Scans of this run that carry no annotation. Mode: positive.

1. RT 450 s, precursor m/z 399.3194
m_z <- c(307.2195, 299.1071, 290.2105, 286.3040, 250.1590, 239.9618, 219.1657, 199.1434, 195.1278, 189.1697, 171.1084, 169.0993, 147.1146, 107.0864)
rel <- c(793, 759, 707, 707, 725, 1000, 862, 741, 793, 793, 880, 707, 690, 966)

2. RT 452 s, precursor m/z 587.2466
m_z <- c(584.3890, 583.9000, 521.1791, 511.2024, 436.8203, 436.7746, 429.2906, 372.1637, 305.9997, 302.2094, 302.1323, 272.2856, 205.1569, 131.0703)
rel <- c(730, 946, 743, 1000, 716, 649, 716, 649, 581, 635, 608, 581, 716, 635)

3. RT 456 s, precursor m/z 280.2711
m_z <- c(166.1008, 162.9480, 157.0995, 150.0921, 150.0263, 149.0268, 124.1223, 123.9804, 123.0778, 121.0984, 119.0855, 108.0881, 105.0766, 93.0798)
rel <- c(293, 331, 376, 384, 376, 1000, 384, 331, 368, 338, 338, 286, 481, 353)

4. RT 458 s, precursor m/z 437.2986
m_z <- c(437.2933, 421.3168, 404.2812, 403.2797, 372.3699, 286.1674, 279.1273, 275.1083, 237.0763, 235.0916, 230.8961, 224.1223, 205.0404, 200.9965)
rel <- c(380, 310, 335, 1000, 323, 285, 316, 297, 342, 291, 304, 279, 449, 279)

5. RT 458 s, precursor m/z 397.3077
m_z <- c(352.2328, 245.0954, 242.9315, 193.1899, 181.1190, 180.1127, 175.0260, 137.0604, 125.1353, 122.0795, 114.0934, 112.0869, 95.0855, 92.0572)
rel <- c(553, 421, 509, 421, 1000, 438, 438, 912, 482, 465, 430, 430, 491, 465)

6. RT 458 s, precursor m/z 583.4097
m_z <- c(581.3981, 580.3953, 579.0269, 477.7946, 382.1619, 367.1954, 336.1640, 327.0417, 326.1641, 302.2094, 244.1646, 186.1240, 174.1097, 123.0402)
rel <- c(1000, 608, 546, 546, 495, 557, 608, 588, 588, 742, 536, 680, 464, 464)

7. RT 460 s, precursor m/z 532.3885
m_z <- c(473.2924, 448.2857, 443.1844, 438.1749, 422.1631, 284.9903, 267.1613, 263.1264, 247.0562, 230.1196, 223.0910, 190.1205, 130.1224, 117.0870)
rel <- c(1000, 811, 622, 635, 649, 730, 689, 635, 622, 662, 662, 622, 608, 595)

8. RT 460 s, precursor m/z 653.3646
m_z <- c(575.3088, 564.1092, 559.9287, 473.9429, 421.2591, 377.2256, 376.2317, 349.1310, 319.2028, 302.2153, 296.1890, 291.1378, 288.9278, 195.1449)
rel <- c(1000, 554, 723, 651, 638, 663, 542, 542, 542, 771, 578, 530, 530, 578)

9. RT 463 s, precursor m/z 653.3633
m_z <- c(591.4476, 389.2566, 389.2343, 388.2939, 388.2449, 377.2198, 374.3040, 348.1951, 347.2145, 346.1584, 325.1826, 301.2141, 301.0898, 223.1408)
rel <- c(329, 329, 355, 323, 809, 487, 1000, 586, 342, 408, 454, 309, 447, 382)

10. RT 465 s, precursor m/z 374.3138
m_z <- c(361.1989, 338.1565, 315.0746, 299.0950, 269.2642, 236.9206, 213.0404, 201.1212, 201.0901, 181.0894, 179.1466, 135.0797, 118.0627, 95.0858)
rel <- c(478, 489, 522, 433, 467, 478, 433, 456, 556, 456, 1000, 489, 578, 500)

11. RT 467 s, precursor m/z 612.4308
m_z <- c(554.3389, 504.9796, 462.2621, 430.9151, 397.2377, 374.3003, 354.1823, 353.2466, 309.2058, 291.1693, 262.1850, 165.0535, 163.1134, 161.1139)
rel <- c(1000, 452, 548, 481, 433, 606, 433, 635, 471, 587, 548, 452, 587, 423)

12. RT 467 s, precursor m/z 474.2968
m_z <- c(415.2575, 414.2619, 361.2631, 354.2369, 295.1941, 277.1462, 238.1783, 238.1423, 220.1344, 202.1194, 175.1119, 168.1052, 147.1214, 139.0737)
rel <- c(329, 557, 297, 513, 291, 310, 335, 607, 323, 1000, 323, 297, 513, 405)

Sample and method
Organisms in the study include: Acropora, Porites
Mass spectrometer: maXis
Study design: Coral holobionts on remote reef islands were sampled along transects across the interface with competing algae or other corals. Samples A to E run from coral, through the interaction zone, into the competitor. The study tests how self versus non-self interactions change the coral metabolome.
Transect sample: A
Method: maXis qTOF positive mode
Extract: 70% methanol
Setting: Flint island
Material: coral or algae tissue disc
Title: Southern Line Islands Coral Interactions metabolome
